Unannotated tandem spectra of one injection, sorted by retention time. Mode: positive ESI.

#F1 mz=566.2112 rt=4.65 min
543.1953 999
445.2278 983
427.2184 498
525.1846 475
545.2084 431
544.2001 233
355.2677 214
411.2166 197
428.2168 184
446.2336 145
409.2014 142
463.2381 133
527.1973 114
465.2502 96
319.2411 84
563.3445 80
447.2382 74
564.3190 74

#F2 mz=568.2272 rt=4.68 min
545.2092 999
527.2006 582
411.2195 343
429.2310 260
546.2123 210
447.2409 156
528.2028 153
393.2130 126
547.2132 98
430.2328 86
412.2218 81
529.2011 77
448.2482 67
394.2176 62
543.1946 57
465.2534 56
355.2560 43
509.1910 40

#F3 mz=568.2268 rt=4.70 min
545.2095 999
527.1992 728
411.2231 445
546.2136 321
447.2420 300
429.2318 289
393.2077 216
528.2054 127
412.2239 96
509.1873 90
465.2550 80
547.2070 75
430.2311 67
491.1763 47
529.2040 40

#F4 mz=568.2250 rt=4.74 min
545.2094 999
527.1992 741
411.2205 592
429.2316 382
447.2433 253
393.2110 213
546.2122 192
412.2243 189
509.1882 142
547.2095 115
430.2372 105
465.2518 101
528.2071 93
491.1800 50
545.1497 47
357.1765 41

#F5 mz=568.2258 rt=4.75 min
545.2093 999
527.1974 537
411.2202 487
429.2328 375
447.2421 260
393.2123 237
528.2054 204
546.2092 169
430.2373 155
412.2274 136
509.1884 79
465.2476 75
547.2032 59
355.2625 46
491.1817 42

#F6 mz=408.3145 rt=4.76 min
355.2618 999
373.2722 658
371.2628 562
389.2615 321
353.2487 280
374.2782 243
356.2720 225
406.7503 184
337.2525 138
390.2781 138
133.1048 133
391.2881 133
326.2597 131
372.2614 129
208.1169 125
173.1326 120
371.1969 120
183.1220 111

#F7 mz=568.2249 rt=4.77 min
545.2095 999
527.1988 486
411.2209 370
429.2321 242
546.2111 212
447.2416 177
528.2017 165
393.2095 159
509.1939 124
412.2238 96
430.2395 72
547.2069 69
448.2461 59
394.2096 54
491.1848 51

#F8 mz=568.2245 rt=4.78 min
545.2086 999
527.1978 582
411.2197 309
429.2309 245
393.2114 237
447.2411 197
528.2015 176
546.2173 155
412.2290 154
465.2531 88
430.2278 63
545.1425 60
547.2184 59
509.1901 58
448.2453 55
529.2015 49
491.1782 41

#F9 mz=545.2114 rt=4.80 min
429.3013 999
411.2292 721
527.2021 552
355.2624 484
542.2676 370
412.2292 315
543.3091 242
202.1083 233
373.2715 233
543.3774 224
255.2197 219
409.1850 219
429.2265 219
543.1793 214
543.2680 214
231.1571 205
415.3219 201
525.2632 196

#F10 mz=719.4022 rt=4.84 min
373.2732 999
355.2628 574
374.2774 285
356.2698 240
391.2838 138
261.1845 70
392.2969 57
337.2521 52
717.3577 47
717.4377 46
247.1754 45
231.1657 41
213.1573 40
716.3586 40

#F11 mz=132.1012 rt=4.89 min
132.1019 999
86.0942 735
114.0907 57
103.9998 44

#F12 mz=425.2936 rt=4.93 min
353.2527 999
371.2563 524
423.1799 398
372.2635 345
213.1248 280
354.2512 276
95.0843 252
137.0448 252
355.2545 244
83.0835 231
137.0950 231
407.2783 211
423.2470 211
373.2733 203
189.1203 199
165.0913 195
405.8823 183
423.2836 179

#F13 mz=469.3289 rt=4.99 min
469.3325 999
467.0948 436
467.3296 376
133.1017 368
467.2304 284
183.1148 268
161.1316 236
435.2378 236
175.1505 220
149.1000 216
277.1453 216
195.1151 208
467.2913 196
341.2602 192
159.1162 188
189.1290 184
301.1507 184
187.1135 180

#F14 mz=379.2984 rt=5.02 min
379.2986 999
377.2798 462
377.2384 193
361.2804 181
201.0947 157
163.0757 131
133.0666 124
360.2537 124
231.1408 122
121.0606 119
362.2735 112
95.0856 110
217.1465 95
366.6894 93
330.2445 91
377.1858 91
88.0833 86
311.1450 86

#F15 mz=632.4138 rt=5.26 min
632.4147 999
447.2464 287
429.2317 246
355.2615 233
411.2219 119
448.2477 109
465.2557 105
373.2804 86
391.2876 73
149.1354 54
446.2776 52
605.8973 50
393.2121 47
605.4078 47
356.2728 47
177.1659 41
430.2326 41
623.4125 41

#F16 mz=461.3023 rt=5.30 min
461.3015 999
337.1764 349
393.2407 305
274.1457 212
459.3282 90
255.1710 73
275.1494 69
338.1821 64
330.2118 62
433.3197 61
332.2199 58
443.2938 58
201.1673 51
285.1916 51
319.1707 51
405.2412 51
248.1750 48
286.1767 48

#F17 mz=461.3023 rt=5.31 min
461.3025 999
337.1770 506
393.2391 306
208.0936 102
338.1796 101
274.1447 100
459.2826 84
405.2355 82
433.3085 79
84.0790 73
210.1465 65
291.1672 62
445.2182 54
292.1603 47
443.2906 46
133.0664 45
275.1455 45
213.1635 45

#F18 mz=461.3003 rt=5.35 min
461.3004 999
337.1765 632
118.0865 479
458.3454 384
393.2414 374
459.2830 307
443.3048 230
441.2983 220
274.1501 206
441.3225 196
296.1965 182
208.1011 175
385.1663 175
160.1237 168
427.2855 168
459.3538 168
327.1994 161
406.2216 150

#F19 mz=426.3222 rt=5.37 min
371.2593 999
355.2672 825
426.3262 783
372.2641 417
424.2643 339
353.2539 325
374.2770 321
389.2694 312
225.1556 261
373.2905 257
378.2013 257
199.1508 252
356.2658 238
309.1310 234
159.1154 220
245.1601 215
407.2755 215
213.1645 206

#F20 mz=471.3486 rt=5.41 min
429.2589 999
453.3358 893
469.3449 832
159.1198 712
175.1516 621
468.2833 583
469.2232 560
430.2361 553
425.3190 545
173.1317 530
149.1308 507
161.1319 507
430.2655 500
469.2691 492
257.1516 469
119.0837 447
453.2972 447
109.1016 424

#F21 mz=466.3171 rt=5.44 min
466.3203 999
305.2120 154
123.0430 101
429.2588 81
464.3306 80
287.2037 75
428.2486 71
407.2635 52
147.0452 51
463.3039 48
85.0269 48
124.0445 44
191.1098 40
464.2172 38
447.3004 37
213.1626 36
395.3010 36
144.0980 35

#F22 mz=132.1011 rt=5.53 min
132.1002 999
86.0944 932
87.0976 175
85.0275 55

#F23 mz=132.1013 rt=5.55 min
132.1023 999
86.0953 885
87.0966 47
112.0249 36

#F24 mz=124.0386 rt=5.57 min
124.0384 999
106.0668 43
112.0424 23
78.0280 22
90.9464 18

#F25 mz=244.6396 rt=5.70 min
233.1324 999
242.1362 930
224.1258 484
206.1134 285
179.0847 141
215.1154 121
205.1033 101
240.1150 101
234.1218 98
184.0994 92
139.0081 86
185.1335 83
204.1041 83
110.0984 78
146.1023 75
243.0970 75
133.0896 72
242.1013 72

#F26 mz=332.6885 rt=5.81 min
271.1460 999
280.1498 839
262.1447 507
321.1829 429
309.6726 297
97.9856 222
152.0601 222
218.1520 211
277.2133 211
295.2274 203
165.0644 199
233.1594 172
279.2216 168
282.7849 168
298.1769 168
129.0387 156
252.1119 156
321.6776 144

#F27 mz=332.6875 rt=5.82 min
321.1790 999
262.1398 577
271.1463 458
292.1615 379
280.1535 320
248.1435 308
309.6707 253
278.2130 245
272.1467 221
240.1501 178
159.1207 174
289.0987 166
310.6950 166
169.0293 162
331.0889 162
270.7182 158
285.1153 158
309.1440 158

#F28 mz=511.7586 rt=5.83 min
500.2483 999
500.7490 481
481.0885 356
509.3012 142
508.3439 118
491.2448 116
471.3398 106
104.1048 103
201.0146 101
261.0529 91
147.1210 84
509.3530 83
425.0907 81
482.0969 81
491.7464 78
405.2852 76
501.2417 76
203.1753 74

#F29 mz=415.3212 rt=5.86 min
397.3113 999
415.3235 545
413.2956 343
398.3163 289
413.2504 225
159.1180 202
147.1152 191
303.2323 181
195.1408 160
253.2017 160
395.2902 157
399.2317 155
293.2212 147
187.1483 144
255.2114 131
357.2792 126
289.2141 123
195.0824 121

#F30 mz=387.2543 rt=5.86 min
369.2446 999
387.2554 887
327.2677 384
123.1206 203
123.0778 184
161.1343 175
240.0685 140
351.2190 137
311.2050 134
352.2223 134
131.0836 128
178.8147 125
211.1488 125
367.2569 125
345.2220 119
370.2415 115
158.1062 109
183.1742 109

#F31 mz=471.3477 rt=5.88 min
471.3495 999
453.3364 572
95.0842 529
201.1653 504
453.3042 500
145.1001 402
187.1476 393
469.3280 378
425.2212 354
159.1202 344
457.3057 330
189.1681 291
455.3396 286
133.1031 276
146.1010 271
217.1630 267
427.3217 267
469.2668 262

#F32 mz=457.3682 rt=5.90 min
457.3740 999
455.3270 451
439.3623 346
177.1653 330
173.1344 291
119.0837 256
391.3471 256
421.3467 253
111.0794 237
189.1602 237
455.2747 234
203.1801 215
440.3691 211
441.3042 211
422.3549 202
439.3275 202
137.1357 199
193.1603 199

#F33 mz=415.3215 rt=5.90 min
397.3166 999
415.3251 620
413.3015 320
183.1163 191
413.2648 180
201.1653 161
398.3113 156
145.0995 140
213.1624 129
215.1739 121
225.1650 118
395.3020 115
397.2007 115
405.2216 115
135.1172 110
143.0874 110
199.1488 110
303.2275 107

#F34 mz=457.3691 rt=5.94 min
457.3738 999
439.3583 616
121.1005 467
81.0682 425
159.1196 422
175.1493 406
421.3456 380
137.0983 327
135.1179 319
207.1766 315
455.3179 292
440.3687 262
203.1819 254
107.0867 243
191.1781 235
134.1050 228
145.1039 224
295.2432 224

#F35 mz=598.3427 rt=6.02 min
208.0606 999
162.0554 787
190.0509 312
163.0606 111
355.2623 101
305.1860 98
598.3383 84
596.3233 73
180.1019 70
146.0588 57
578.3225 57
595.3796 54
189.1708 50
189.1325 49
373.2744 44
547.3026 44
271.2286 44
595.3085 41

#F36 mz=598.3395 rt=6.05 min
208.0608 999
162.0545 592
190.0503 328
595.3552 93
595.4029 81
209.0630 73
163.0560 52
249.1611 47
457.3665 47
130.0481 43
471.2683 43
162.0243 42
180.1072 41
596.3351 41

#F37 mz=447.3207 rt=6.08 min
447.3208 999
289.2178 74
431.3151 55
271.2002 50
445.2958 43
269.1906 33
159.1182 30
412.7173 28
445.2549 25
272.2053 22
373.2694 20
290.2143 18
124.1155 17
254.2218 17
270.1996 17
132.1032 16
133.0667 16
330.1807 16

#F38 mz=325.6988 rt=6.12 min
314.6914 999
314.1887 866
122.0269 725
95.0840 398
81.0691 323
302.6806 314
312.1982 265
323.1940 248
246.1490 243
255.1552 243
135.1133 199
147.1146 195
205.1962 168
291.1716 164
221.1879 155
221.1298 146
109.1029 141
285.2894 141

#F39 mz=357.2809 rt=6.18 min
357.2817 999
201.1623 171
215.1835 170
261.1910 156
355.2606 153
121.0993 148
257.2257 119
187.1465 115
151.1144 114
339.2698 105
243.2106 103
123.1173 100
161.1308 100
225.1628 93
149.1316 92
163.1156 90
162.1388 80
203.1770 73

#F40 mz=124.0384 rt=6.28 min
124.0385 999
113.9596 25
115.9445 11

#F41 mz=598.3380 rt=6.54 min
208.0615 999
162.0552 491
355.2633 411
190.0512 145
209.0632 128
575.3201 101
598.3297 81
562.3199 71
335.2578 66
581.3221 52
299.2579 52
144.0449 46
192.0614 45
210.0720 45
418.1624 44
471.2385 43
580.3248 42
531.3249 41

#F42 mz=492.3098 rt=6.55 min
184.0752 999
492.3114 800
490.2920 423
146.9819 140
285.2417 107
431.2212 91
104.1058 90
455.3552 81
166.0612 77
86.0948 73
489.7998 66
258.1103 65
185.0731 64
159.1158 59
209.1294 52
489.3329 52
473.3719 47
286.2416 41

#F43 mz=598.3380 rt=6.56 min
208.0611 999
162.0555 638
355.2661 466
190.0497 253
299.2576 190
598.3395 145
209.0639 131
575.3277 122
163.0561 92
356.2706 78
580.3395 68
584.3188 61
147.1158 58
192.0650 55
562.3268 52
225.1662 46
159.1137 44
595.3444 43

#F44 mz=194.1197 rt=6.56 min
194.1189 999
135.0446 379
120.0783 119
147.0605 111
191.1145 111
121.0279 97
154.0681 97
170.9566 97
149.0106 82
135.0963 67

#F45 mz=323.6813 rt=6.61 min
312.1778 999
312.6739 630
309.6670 420
281.1569 413
302.1764 391
321.1850 362
162.0816 348
271.1480 319
284.1688 319
227.1113 311
211.1194 304
263.1436 282
145.0981 275
260.1593 268
287.1227 268
321.6755 268
273.8318 246
280.1573 246

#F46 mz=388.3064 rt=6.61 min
388.3076 999
131.1171 275
114.0873 218
119.0834 188
155.0789 161
164.0722 151
197.1285 137
132.0649 127
324.2871 127
294.2083 124
102.0579 121
93.0963 117
178.1638 117
352.2743 117
288.1599 111
86.0938 104
191.0238 104
367.9716 97

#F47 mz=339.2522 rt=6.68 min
339.2547 999
149.1342 178
229.2068 141
296.1797 126
323.2615 116
237.1692 107
185.0939 104
295.0652 104
337.2107 104
211.0571 101
286.6910 98
303.6912 98
160.1236 92
227.0907 92
292.2703 92
121.1025 89
303.6708 89
87.0409 86

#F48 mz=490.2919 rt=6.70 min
490.2942 999
431.2203 444
184.0750 254
104.1053 174
432.2227 136
285.2444 92
469.3417 63
86.0942 60
472.3507 57
487.3262 57
488.3235 57
191.1748 56
146.9796 55
159.1202 54
488.3592 54
488.2823 50
169.1050 42
149.0979 41

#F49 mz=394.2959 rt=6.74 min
394.2987 999
96.0421 143
357.2795 101
81.0680 26
385.0944 24
351.3476 21
158.0985 20
195.1383 20
392.1938 19
392.3197 19
107.0878 18
293.1520 18
181.1216 17
182.0205 17
238.0845 17
277.2083 15
120.0817 15
145.0971 15

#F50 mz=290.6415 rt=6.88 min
184.0773 999
104.1061 465
86.0928 250
198.9709 221
207.1355 210
269.1674 204
136.9311 199
162.9494 193
169.0756 193
244.0286 193
228.9476 187
252.0669 182
253.0715 182
268.0977 176
129.0685 165
243.0149 165
252.0977 165
79.0501 159

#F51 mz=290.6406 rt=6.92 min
184.0730 999
104.1058 248
185.1286 243
248.0740 237
131.0015 231
117.0721 208
115.0561 196
269.1351 196
223.0649 185
124.9980 179
105.0400 173
154.9429 173
246.0299 173
81.0692 167
165.0247 167
268.3357 167
93.0716 162
162.9490 156

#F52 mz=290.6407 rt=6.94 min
228.9804 999
213.9581 728
130.9997 626
266.8294 610
83.0824 559
174.9651 559
188.9247 542
125.0007 525
104.1049 508
116.9848 508
153.9869 491
233.9677 491
180.9587 474
172.9446 440
107.0808 406
197.1936 406
202.8484 390
216.9763 390

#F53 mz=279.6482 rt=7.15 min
240.0996 999
184.0731 946
124.9993 420
118.9191 178
181.0244 173
166.0638 155
210.9679 150
136.9314 122
216.9819 102
198.9673 96
81.0677 89
190.9631 86
258.0372 84
158.0423 81
180.9615 78
192.9620 76
167.0423 74
171.0381 68

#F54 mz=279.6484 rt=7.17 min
240.1016 999
184.0743 889
86.0950 340
118.9202 241
181.0247 220
124.9983 203
180.9537 187
216.9791 187
162.9465 152
228.9801 149
112.9904 135
271.1383 123
198.9690 114
136.9304 110
131.0034 102
104.1048 95
258.0412 89
241.1009 83

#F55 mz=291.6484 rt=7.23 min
240.0945 999
124.9967 875
184.0747 689
86.0964 615
118.9201 438
136.9299 301
154.9441 260
181.0294 244
228.9835 235
246.9856 206
162.9463 186
216.9861 178
165.0264 165
263.1025 161
210.0867 157
253.1144 153
232.1441 149
139.0339 145

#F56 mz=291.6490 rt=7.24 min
184.0786 999
240.1040 980
250.1493 666
180.9591 527
113.9914 518
86.0926 462
133.0374 398
273.8639 398
133.1035 370
136.9299 351
254.0873 314
172.9444 305
246.9866 305
151.1107 287
179.0418 287
258.1281 287
79.0535 268
158.0452 268

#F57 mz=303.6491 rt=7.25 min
113.0607 999
280.1511 881
121.0995 735
240.0958 690
91.0509 646
287.1732 617
212.2373 588
136.9357 558
118.9292 514
185.0345 514
284.3018 514
211.2063 500
255.2637 485
88.0770 470
167.1469 470
135.0768 441
285.2448 441
287.2352 441

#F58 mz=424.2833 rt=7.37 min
424.2845 999
252.2707 469
270.2786 102
253.2726 82
271.2828 49
422.3366 40
406.2758 38
254.2760 35
381.2421 35
350.2504 28
407.2701 25
407.3223 25
407.3569 23
421.3496 19

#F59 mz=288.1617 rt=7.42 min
277.1557 999
240.0999 668
286.1530 523
184.0733 412
198.9642 273
125.0005 238
271.2552 238
273.8493 209
167.0453 197
269.1880 192
104.1000 186
269.2208 186
169.0444 168
217.0748 168
251.1040 168
87.0894 163
216.1788 151
110.9864 145

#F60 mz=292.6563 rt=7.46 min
184.0741 999
240.1013 763
283.1652 400
210.9674 287
162.9447 266
275.2045 261
181.0245 246
124.9984 220
175.1052 220
290.0743 220
270.1600 205
149.0120 200
241.1030 184
247.8216 179
274.1545 164
192.9657 159
193.0296 149
81.0673 143

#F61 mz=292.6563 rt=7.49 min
184.0731 999
240.1005 407
86.0953 296
124.9977 221
143.0057 168
172.9507 164
180.9569 164
216.9783 164
81.0636 155
121.0956 155
93.0640 150
277.1671 150
202.1129 141
142.9967 137
192.9659 133
167.0335 128
244.0244 128
271.1260 128

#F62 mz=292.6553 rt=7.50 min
184.0764 999
240.1001 622
154.9395 492
136.9339 392
198.9686 377
168.0454 307
109.0980 300
163.0140 292
241.1113 284
94.0711 269
228.9833 269
144.9223 254
203.0672 246
213.0905 246
270.9705 238
275.1294 238
199.9771 215
257.1045 215

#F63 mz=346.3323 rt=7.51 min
346.3347 999
328.3248 222
310.3078 200
281.2414 55
328.2888 48
248.1338 46
344.3085 42
329.3231 41
293.2839 40
298.3112 40
290.1672 40
280.2994 38
281.1079 35
293.1481 31
153.1269 30
219.1964 30
302.1837 29
159.1155 28

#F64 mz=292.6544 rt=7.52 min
154.9418 999
240.1016 721
268.9214 645
258.0291 506
184.0732 493
284.1520 493
228.9811 455
237.0049 430
110.1026 405
136.9335 392
125.0048 354
156.9617 354
111.0427 341
109.0958 329
253.1306 329
95.0837 316
118.9182 291
247.1336 291

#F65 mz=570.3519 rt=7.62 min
184.0735 999
568.3403 648
570.3533 472
509.2656 319
104.1055 207
516.3119 118
122.0583 99
176.0927 93
124.9991 79
158.0780 75
510.2687 72
140.0726 71
185.0768 55
517.3099 50
146.9813 40

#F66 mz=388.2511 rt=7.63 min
126.0208 999
388.2536 620
263.2393 213
95.0811 110
127.0215 63
137.1303 52
83.0865 52
149.1344 52
245.2288 52
109.1004 48
264.2459 46
131.1236 43

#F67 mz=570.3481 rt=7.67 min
184.0738 999
570.3500 865
568.3386 556
516.3102 371
509.2647 370
158.0801 275
122.0596 220
104.1067 198
517.3154 152
176.0908 141
276.0633 96
220.0387 95
510.2590 94
534.3160 75
185.0763 68
552.3376 57
125.0001 52
146.9809 51

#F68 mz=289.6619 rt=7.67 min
240.0990 999
276.8768 233
280.2177 201
247.3080 197
256.1271 169
283.9694 156
202.1044 144
232.0814 128
102.9308 116
176.0273 116
271.2269 116
233.0899 112
247.2405 112
287.1458 108
254.0030 100
174.0291 96
270.1486 96
120.0836 92

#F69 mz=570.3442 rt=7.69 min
570.3463 999
184.0735 923
568.3383 767
516.3088 746
122.0596 471
158.0823 391
509.2644 315
220.0365 225
104.1056 209
176.0904 197
517.3160 167
276.0667 166
86.0946 159
140.0689 122
141.0750 86
146.9816 86
534.3212 81
510.2714 58

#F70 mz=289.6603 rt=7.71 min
240.1023 999
256.0050 310
274.0117 237
156.9678 195
256.0277 179
288.1147 174
104.0937 168
154.9373 168
165.1705 142
206.1130 137
280.0789 137
170.0660 131
164.9950 126
193.9487 116
246.9916 116
253.9973 116
271.2195 116
239.9983 110

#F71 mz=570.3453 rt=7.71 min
570.3522 999
184.0743 801
568.3375 432
516.3087 400
158.0821 259
122.0588 170
517.3130 170
104.1051 158
534.3250 150
509.2650 141
276.0636 130
176.0912 99
140.0709 94
220.0359 87
146.9826 63
568.2509 63
149.1341 59
510.2602 59

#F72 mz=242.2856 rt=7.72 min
242.2875 999
85.1006 107
227.1571 71
227.2088 62
186.1074 55
116.0009 48
218.1496 48
189.0926 47
214.9911 45
229.1535 45
115.0263 40
171.1490 40
223.2079 38
168.9797 36
224.1658 33
239.0849 31

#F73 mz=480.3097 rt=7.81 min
339.2896 999
480.3114 936
104.1060 540
184.0740 511
124.9990 192
462.2976 176
340.2934 150
240.0984 124
181.0257 103
308.2959 87
419.2522 69
216.0626 58
86.0949 54
463.3120 54
341.2985 50
155.0110 47

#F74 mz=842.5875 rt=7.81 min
544.3375 999
485.2676 381
545.3414 319
104.1069 129
486.2701 121
546.3480 64
339.2894 60

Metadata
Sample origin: Mus musculus
Instrument: maXis
Preparation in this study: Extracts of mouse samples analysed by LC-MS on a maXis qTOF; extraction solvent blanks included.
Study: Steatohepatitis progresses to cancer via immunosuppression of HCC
